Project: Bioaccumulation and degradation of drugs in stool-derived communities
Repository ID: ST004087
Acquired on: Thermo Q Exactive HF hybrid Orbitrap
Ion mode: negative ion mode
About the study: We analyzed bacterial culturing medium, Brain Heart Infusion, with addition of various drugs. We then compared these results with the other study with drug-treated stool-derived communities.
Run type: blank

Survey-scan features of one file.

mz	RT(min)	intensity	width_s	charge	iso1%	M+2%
134.894	1.42	3.4e4	28	-	-	-
171.102	1.42	3.4e4	10	-	-	-
417.018	1.42	3.2e4	8	-	-	-
461.043	1.42	3.0e4	10	-	-	-
329.043	1.42	3.0e4	4	-	-	-
125.005	1.42	2.9e4	3	-	-	-
389.006	1.42	2.8e4	3	-	-	-
212.998	1.42	2.8e4	2	-	-	-
145.923	1.42	7.0e4	38	-	-	-
265.011	1.42	5.8e4	18	-	-	-
249.019	1.42	5.0e4	37	-	-	-
218.988	1.42	4.4e4	44	-	-	-
305.005	1.42	4.4e4	31	-	-	-
339.027	1.42	4.2e4	5	-	-	-
80.974	1.42	4.1e4	33	-	-	-
349.030	1.42	3.5e4	12	-	-	-
166.996	1.42	3.5e4	4	-	-	-
297.018	1.42	3.4e4	7	-	-	-
385.012	1.42	3.1e4	3	-	-	-
399.046	1.42	2.9e4	4	-	-	-
162.998	1.42	2.7e4	6	-	-	-
229.916	1.42	2.6e4	2	-	-	-
429.019	1.42	2.3e4	3	-	-	-
179.012	1.42	2.1e4	3	-	-	-
211.000	1.43	5.3e4	34	-	-	-
254.990	1.43	5.1e4	37	-	-	-
581.527	1.43	3.6e4	33	-	-	-
164.996	1.43	3.4e4	1	-	-	-
180.027	1.43	3.0e4	4	-	-	-
119.946	1.43	6.2e4	29	-	-	-
248.999	1.43	3.7e4	3	-	-	-
253.075	1.43	3.2e4	17	-	-	-
119.016	1.43	3.1e4	2	-	-	-
178.993	1.43	2.9e4	2	-	-	-
415.041	1.43	2.9e4	2	-	-	-
447.135	1.43	2.9e4	3	-	-	-
459.048	1.43	2.7e4	2	-	-	-
175.018	1.43	2.3e4	1	-	-	-
357.000	1.44	3.9e4	9	-	-	-
127.014	1.44	2.9e4	4	-	-	-
361.050	1.44	2.6e4	1	-	-	-
388.841	1.44	3.3e4	6	-	-	-
245.004	1.44	2.8e4	3	-	-	-
231.087	1.45	3.3e4	2	-	-	-
104.953	1.45	3.2e4	2	-	-	-
178.012	1.45	2.3e4	4	-	-	-
112.964	1.45	1.8e5	3	-	-	-
98.938	1.45	6.3e4	38	-	-	-
447.028	1.45	4.3e4	25	-	-	-
215.877	1.45	3.8e4	26	-	-	-
427.022	1.45	3.4e4	3	-	-	-
199.097	1.45	3.3e4	7	-	-	-
262.002	1.45	3.2e4	4	-	-	-
423.009	1.45	2.4e4	3	-	-	-
313.032	1.46	6.1e4	57	-	-	-
433.031	1.46	3.3e4	6	-	-	-
277.011	1.46	2.9e4	4	-	-	-
339.200	1.46	1.4e5	12	-	-	-
301.048	1.46	4.4e4	45	-	-	-
96.008	1.46	3.8e4	51	-	-	-
375.028	1.46	3.8e4	33	-	-	-
181.011	1.46	3.5e4	2	-	-	-
198.018	1.46	3.2e4	8	-	-	-
453.019	1.46	2.6e4	2	-	-	-
415.058	1.46	2.6e4	4	-	-	-
387.010	1.47	4.7e4	31	-	-	-
449.044	1.47	3.3e4	18	-	-	-
222.983	1.47	5.5e4	36	-	-	-
265.031	1.47	4.5e4	37	-	-	-
130.957	1.47	3.8e4	4	-	-	-
437.024	1.47	3.8e4	20	-	-	-
298.996	1.47	3.5e4	3	-	-	-
217.029	1.47	3.2e4	5	-	-	-
258.819	1.47	2.8e4	3	-	-	-
307.003	1.48	6.6e4	69	-	-	-
319.021	1.48	5.5e4	19	-	-	-
271.002	1.48	4.9e4	43	-	-	-
317.043	1.48	4.7e4	39	-	-	-
281.005	1.48	4.5e4	42	-	-	-
325.031	1.48	4.3e4	15	-	-	-
183.007	1.48	4.2e4	23	-	-	-
320.999	1.48	4.0e4	4	-	-	-
299.077	1.48	3.8e4	11	-	-	-
385.012	1.48	3.6e4	5	-	-	-
299.033	1.48	3.5e4	25	-	-	-
84.990	1.48	3.1e4	18	-	-	-
336.993	1.48	3.1e4	14	-	-	-
128.071	1.48	3.0e4	7	-	-	-
409.031	1.48	2.7e4	2	-	-	-
324.993	1.48	2.6e4	3	-	-	-
393.038	1.48	2.5e4	2	-	-	-
325.184	1.48	2.0e5	15	1	25	-
297.153	1.48	8.7e4	19	-	-	-
315.028	1.48	8.3e4	46	-	-	-
114.989	1.48	6.9e4	46	-	-	-
112.989	1.48	6.8e4	4	-	-	-
251.015	1.48	5.9e4	47	-	-	-
238.995	1.48	5.0e4	14	-	-	-
351.028	1.48	4.8e4	21	-	-	-
351.045	1.48	4.8e4	49	-	-	-
435.028	1.48	3.9e4	22	-	-	-
119.024	1.48	3.2e4	5	-	-	-
103.919	1.48	3.0e4	4	-	-	-
399.046	1.48	2.8e4	2	-	-	-
162.017	1.48	2.8e4	6	-	-	-
232.925	1.48	2.1e4	3	-	-	-
170.944	1.48	5.6e4	36	-	-	-
113.925	1.48	5.2e4	42	-	-	-
285.000	1.48	4.5e4	26	-	-	-
206.988	1.48	3.8e4	13	-	-	-
120.990	1.48	3.7e4	40	-	-	-
242.907	1.48	3.6e4	1	-	-	-
411.046	1.48	3.5e4	31	-	-	-
389.006	1.48	3.4e4	8	-	-	-
381.036	1.48	3.3e4	4	-	-	-
316.875	1.48	3.2e4	10	-	-	-
451.022	1.48	2.9e4	8	-	-	-
201.018	1.48	2.9e4	2	-	-	-
435.011	1.48	2.3e4	2	-	-	-
286.996	1.49	5.0e4	48	-	-	-
145.086	1.49	4.5e4	62	-	-	-
401.006	1.49	4.5e4	18	-	-	-
421.012	1.49	4.5e4	4	-	-	-
431.016	1.49	4.0e4	25	-	-	-
347.016	1.49	3.7e4	21	-	-	-
139.000	1.49	3.6e4	3	-	-	-
211.018	1.49	3.6e4	4	-	-	-
124.954	1.49	3.6e4	12	-	-	-
92.025	1.49	3.3e4	8	-	-	-
225.016	1.49	3.2e4	11	-	-	-
173.118	1.49	3.1e4	11	-	-	-
447.046	1.49	2.6e4	2	-	-	-
425.025	1.49	2.6e4	13	-	-	-
180.973	1.49	1.2e5	71	-	-	-
369.019	1.49	5.1e4	21	-	-	-
445.032	1.49	4.7e4	15	-	-	-
429.037	1.49	4.1e4	57	-	-	-
469.030	1.49	2.7e4	11	-	-	-
133.008	1.49	2.5e4	8	-	-	-
183.848	1.49	2.5e4	5	-	-	-
212.910	1.49	2.3e4	3	-	-	-
329.006	1.50	4.0e4	19	-	-	-
295.021	1.50	3.9e4	24	-	-	-
329.043	1.50	3.4e4	4	-	-	-
219.045	1.50	3.4e4	5	-	-	-
142.992	1.50	3.2e4	4	-	-	-
433.012	1.50	2.9e4	5	-	-	-
263.035	1.50	2.8e4	3	-	-	-
171.007	1.51	7.0e4	70	-	-	-
248.960	1.51	6.2e4	18	-	-	-
193.009	1.51	6.0e4	29	-	-	-
145.008	1.51	4.7e4	23	-	-	-
295.041	1.51	4.2e4	4	-	-	-
169.086	1.51	4.0e4	52	-	-	-
269.023	1.51	4.0e4	24	-	-	-
163.021	1.51	3.7e4	4	-	-	-
395.015	1.51	3.6e4	10	-	-	-
225.061	1.51	3.5e4	2	-	-	-
153.016	1.51	3.2e4	11	-	-	-
82.040	1.51	2.6e4	4	-	-	-
297.037	1.51	5.6e4	15	-	-	-
315.009	1.51	4.8e4	15	-	-	-
65.014	1.51	3.4e4	9	-	-	-
353.006	1.51	3.3e4	5	-	-	-
423.008	1.51	3.2e4	3	-	-	-
164.035	1.51	2.9e4	3	-	-	-
234.158	1.51	2.6e4	3	-	-	-
217.072	1.51	2.5e4	4	-	-	-
319.231	1.52	1.1e5	10	-	-	-
407.034	1.52	4.2e4	2	-	-	-
333.038	1.52	3.5e4	3	-	-	-
377.044	1.52	3.4e4	13	-	-	-
233.024	1.52	3.4e4	7	-	-	-
327.027	1.52	3.3e4	8	-	-	-
144.041	1.52	2.9e4	7	-	-	-
467.034	1.52	2.7e4	10	-	-	-
261.018	1.52	3.8e4	13	-	-	-
334.997	1.52	3.8e4	23	-	-	-
301.031	1.52	2.6e4	3	-	-	-
137.024	1.53	1.0e5	10	-	-	-
237.035	1.53	6.9e4	16	-	-	-
403.021	1.53	4.6e4	56	-	-	-
178.993	1.53	3.6e4	6	-	-	-
140.996	1.53	3.6e4	11	-	-	-
134.014	1.53	3.1e4	3	-	-	-
90.999	1.53	3.0e4	4	-	-	-
112.990	1.53	8.8e4	2	-	-	-
203.013	1.53	4.2e4	15	-	-	-
128.009	1.53	4.1e4	2	-	-	-
242.990	1.53	3.9e4	7	-	-	-
357.000	1.53	3.4e4	4	-	-	-
363.009	1.53	3.0e4	5	-	-	-
339.027	1.53	2.9e4	4	-	-	-
433.013	1.53	2.8e4	2	-	-	-
443.035	1.53	2.5e4	6	-	-	-
305.216	1.54	2.2e5	8	-	-	-
166.996	1.54	2.7e4	3	-	-	-
451.040	1.55	3.6e4	13	-	-	-
162.998	1.55	2.9e4	3	-	-	-
292.204	1.55	6.0e4	7	-	-	-
337.012	1.55	4.7e4	51	-	-	-
187.002	1.55	4.5e4	14	-	-	-
253.075	1.55	3.6e4	12	-	-	-
355.003	1.55	3.4e4	7	-	-	-
108.045	1.55	2.7e4	2	-	-	-
405.039	1.55	2.5e4	3	-	-	-
178.904	1.55	2.4e4	5	-	-	-
306.219	1.56	4.5e4	7	-	-	-
367.021	1.56	4.0e4	20	-	-	-
92.927	1.56	3.3e4	2	-	-	-
85.029	1.56	2.6e4	3	-	-	-
217.013	1.56	5.1e4	28	-	-	-
401.025	1.56	4.9e4	27	-	-	-
417.019	1.56	3.3e4	6	-	-	-
197.002	1.56	3.0e4	5	-	-	-
465.019	1.56	2.9e4	1	-	-	-
120.056	1.56	2.7e4	2	-	-	-
135.006	1.57	5.6e4	31	-	-	-
189.017	1.57	5.5e4	22	-	-	-
139.014	1.57	5.3e4	66	-	-	-
182.006	1.57	4.6e4	7	-	-	-
187.038	1.57	3.6e4	20	-	-	-
68.984	1.57	3.5e4	39	-	-	-
192.993	1.57	3.4e4	21	-	-	-
409.031	1.57	3.4e4	2	-	-	-
163.839	1.57	2.9e4	7	-	-	-
110.024	1.57	2.8e4	3	-	-	-
465.038	1.57	2.3e4	6	-	-	-
200.998	1.57	8.6e4	60	-	-	-
357.019	1.57	4.3e4	10	-	-	-
427.041	1.57	4.1e4	51	-	-	-
419.016	1.57	4.0e4	18	-	-	-
433.031	1.57	3.9e4	13	-	-	-
369.000	1.57	3.5e4	14	-	-	-
385.012	1.57	3.4e4	6	-	-	-
289.029	1.57	3.1e4	6	-	-	-
329.025	1.57	3.1e4	11	-	-	-
252.994	1.57	2.9e4	3	-	-	-
136.040	1.57	2.7e4	6	-	-	-
142.995	1.58	5.5e4	22	-	-	-
399.010	1.58	4.3e4	12	-	-	-
341.836	1.58	3.3e4	4	-	-	-
397.013	1.58	3.3e4	19	-	-	-
199.886	1.58	3.2e4	6	-	-	-
297.018	1.58	3.1e4	6	-	-	-
349.030	1.58	3.1e4	3	-	-	-
94.029	1.58	3.1e4	5	-	-	-
357.037	1.58	2.9e4	3	-	-	-
431.053	1.58	2.6e4	6	-	-	-
117.015	1.58	2.3e4	2	-	-	-
137.024	1.58	1.0e5	1	-	-	-
115.003	1.58	4.9e4	40	-	-	-
180.027	1.58	3.4e4	5	-	-	-
125.005	1.58	3.2e4	6	-	-	-
463.022	1.58	3.2e4	8	-	-	-
377.007	1.58	3.1e4	2	-	-	-
164.996	1.58	2.8e4	6	-	-	-
255.008	1.58	2.6e4	3	-	-	-
333.001	1.58	2.5e4	3	-	-	-
263.035	1.58	3.3e4	10	-	-	-
121.040	1.58	3.3e4	3	-	-	-
206.988	1.58	3.2e4	4	-	-	-
121.010	1.58	2.7e4	2	-	-	-
201.018	1.58	2.6e4	3	-	-	-
283.002	1.59	4.8e4	27	-	-	-
377.024	1.59	4.3e4	20	-	-	-
411.029	1.59	3.7e4	4	-	-	-
229.916	1.59	3.5e4	5	-	-	-
409.014	1.59	2.9e4	2	-	-	-
327.010	1.59	2.7e4	4	-	-	-
138.019	1.60	1.1e5	33	-	-	-
139.000	1.60	3.1e4	7	-	-	-
231.029	1.60	2.8e4	6	-	-	-
192.066	1.60	2.3e4	2	-	-	-
159.102	1.60	3.1e4	5	-	-	-
341.025	1.60	2.9e4	7	-	-	-
477.038	1.60	2.6e4	5	-	-	-
246.955	1.60	2.6e4	4	-	-	-
137.024	1.61	8.0e4	2	-	-	-
153.030	1.62	4.1e4	28	-	-	-
429.020	1.62	4.0e4	7	-	-	-
140.035	1.62	3.2e4	12	-	-	-
165.075	1.62	2.7e4	2	-	-	-
174.964	1.62	3.3e4	5	-	-	-
451.040	1.62	3.1e4	3	-	-	-
124.954	1.62	2.7e4	5	-	-	-
345.038	1.63	4.5e4	33	-	-	-
175.981	1.63	4.2e4	4	-	-	-
202.997	1.63	4.1e4	20	-	-	-
359.016	1.63	3.7e4	28	-	-	-
293.025	1.63	3.6e4	4	-	-	-
94.029	1.63	3.6e4	2	-	-	-
305.006	1.63	3.5e4	7	-	-	-
161.842	1.63	3.0e4	9	-	-	-
121.010	1.63	2.9e4	8	-	-	-
371.034	1.63	2.7e4	5	-	-	-
361.032	1.63	2.6e4	5	-	-	-
157.011	1.63	4.4e4	18	-	-	-
345.018	1.63	4.3e4	20	-	-	-
135.044	1.63	3.6e4	32	-	-	-
126.019	1.63	3.1e4	3	-	-	-
459.047	1.63	2.8e4	8	-	-	-
235.909	1.63	2.8e4	4	-	-	-
183.848	1.63	2.7e4	5	-	-	-
353.006	1.63	2.3e4	4	-	-	-
137.024	1.64	9.2e4	3	-	-	-
181.011	1.64	4.7e4	8	-	-	-
209.085	1.64	3.7e4	5	-	-	-
331.003	1.64	3.2e4	5	-	-	-
218.988	1.64	2.9e4	9	-	-	-
463.023	1.64	2.9e4	6	-	-	-
152.035	1.64	2.8e4	10	-	-	-
427.022	1.64	2.8e4	3	-	-	-
110.024	1.64	2.2e4	2	-	-	-
349.049	1.64	2.2e4	3	-	-	-
190.932	1.64	5.1e4	3	-	-	-
251.059	1.64	3.8e4	13	-	-	-
187.928	1.64	3.4e4	17	-	-	-
439.040	1.64	2.9e4	5	-	-	-
159.102	1.64	2.3e4	2	-	-	-
296.999	1.65	4.8e4	11	-	-	-
329.043	1.65	2.5e4	3	-	-	-
231.087	1.65	2.4e4	2	-	-	-
189.040	1.65	8.9e4	8	-	-	-
216.877	1.65	8.3e4	12	-	-	-
267.874	1.65	3.8e4	14	-	-	-
391.023	1.65	3.1e4	12	-	-	-
194.082	1.65	3.1e4	18	-	-	-
102.019	1.65	3.1e4	3	-	-	-
292.896	1.65	3.0e4	6	-	-	-
190.977	1.66	5.5e4	13	-	-	-
128.009	1.66	3.9e4	9	-	-	-
61.996	1.66	3.6e4	13	-	-	-
241.899	1.66	3.6e4	9	-	-	-
240.871	1.66	2.8e4	2	-	-	-
329.006	1.66	2.5e4	2	-	-	-
100.953	1.67	4.2e4	9	-	-	-
190.882	1.67	4.1e4	2	-	-	-
165.074	1.67	2.7e4	2	-	-	-
202.928	1.67	2.5e4	3	-	-	-
232.879	1.67	2.2e4	2	-	-	-
232.925	1.67	2.1e4	3	-	-	-
168.886	1.67	3.7e4	8	-	-	-
199.002	1.67	3.1e4	4	-	-	-
130.957	1.67	3.1e4	9	-	-	-
155.874	1.67	4.0e4	18	-	-	-
435.028	1.67	3.5e4	3	-	-	-
224.909	1.67	3.3e4	28	-	-	-
98.955	1.67	2.9e4	2	-	-	-
365.007	1.67	2.6e4	4	-	-	-
265.877	1.68	1.2e5	18	-	-	-
137.024	1.68	9.0e4	7	-	-	-
164.016	1.68	4.1e4	31	-	-	-
151.001	1.68	3.5e4	6	-	-	-
153.016	1.68	3.4e4	10	-	-	-
411.029	1.68	2.8e4	6	-	-	-
321.872	1.68	2.6e4	5	-	-	-
246.955	1.68	2.6e4	5	-	-	-
91.000	1.68	2.5e4	2	-	-	-
399.010	1.69	3.4e4	26	-	-	-
106.040	1.69	3.1e4	2	-	-	-
173.118	1.69	2.6e4	2	-	-	-
435.011	1.69	2.2e4	3	-	-	-
409.014	1.69	2.0e4	4	-	-	-
163.928	1.69	6.4e4	37	-	-	-
94.980	1.69	6.2e4	2	-	-	-
281.005	1.69	3.1e4	5	-	-	-
203.013	1.69	2.9e4	7	-	-	-
164.035	1.70	3.1e4	7	-	-	-
336.993	1.70	3.0e4	3	-	-	-
383.034	1.70	3.0e4	4	-	-	-
316.875	1.70	3.0e4	7	-	-	-
411.046	1.70	2.9e4	9	-	-	-
185.006	1.70	2.8e4	3	-	-	-
449.026	1.70	2.6e4	2	-	-	-
333.001	1.70	2.3e4	2	-	-	-
255.008	1.70	2.1e4	2	-	-	-
229.009	1.70	4.4e4	12	-	-	-
124.954	1.70	4.2e4	5	-	-	-
377.044	1.70	3.2e4	9	-	-	-
196.022	1.70	2.9e4	2	-	-	-
297.018	1.70	2.8e4	2	-	-	-
170.944	1.70	2.7e4	3	-	-	-
139.001	1.70	2.4e4	2	-	-	-
90.987	1.70	8.1e4	10	-	-	-
148.918	1.70	5.2e4	36	-	-	-
190.879	1.70	5.1e4	14	-	-	-
61.979	1.70	3.7e4	18	-	-	-
121.040	1.70	2.2e4	3	-	-	-
146.905	1.71	4.0e4	38	-	-	-
192.932	1.71	3.6e4	29	-	-	-
437.024	1.71	3.3e4	3	-	-	-
398.794	1.71	3.3e4	2	-	-	-
250.884	1.71	3.1e4	6	-	-	-
391.023	1.71	2.9e4	6	-	-	-
433.013	1.71	2.7e4	2	-	-	-
451.039	1.71	2.3e4	4	-	-	-
112.981	1.71	1.2e5	7	-	-	-
147.066	1.71	3.2e4	3	-	-	-
85.003	1.71	3.0e4	14	-	-	-
